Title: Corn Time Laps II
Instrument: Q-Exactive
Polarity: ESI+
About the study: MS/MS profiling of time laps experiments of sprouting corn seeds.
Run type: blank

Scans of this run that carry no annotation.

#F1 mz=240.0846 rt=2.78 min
strong	172.097,87.044,158.081,240.085
medium	197.797

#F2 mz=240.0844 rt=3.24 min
strong	172.097,87.044,240.085,158.081

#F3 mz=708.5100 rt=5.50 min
strong	495.266,607.392,551.329,439.204,663.455,383.141
medium	327.078

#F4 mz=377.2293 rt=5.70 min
strong	156.138
medium	100.076

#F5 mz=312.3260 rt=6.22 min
strong	312.325
medium	107.967,90.977
weak	87.044,239.149,158.964,89.060,133.086

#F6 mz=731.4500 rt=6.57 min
strong	731.458,602.521,156.964
medium	475.219,81.070,453.235,451.218,301.210,589.096,196.995,715.874,615.745
weak	80.091,82.998

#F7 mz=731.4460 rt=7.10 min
strong	602.523,156.964,475.218,619.474
medium	453.241,121.101,290.346,653.965,354.409,613.333,553.103

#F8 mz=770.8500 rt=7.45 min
strong	226.952,158.964,90.977,362.926
medium	430.914
weak	608.497,409.933,285.314

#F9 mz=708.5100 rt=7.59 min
strong	495.266,439.203,607.392,551.328,663.454,383.140
medium	327.078
weak	383.186
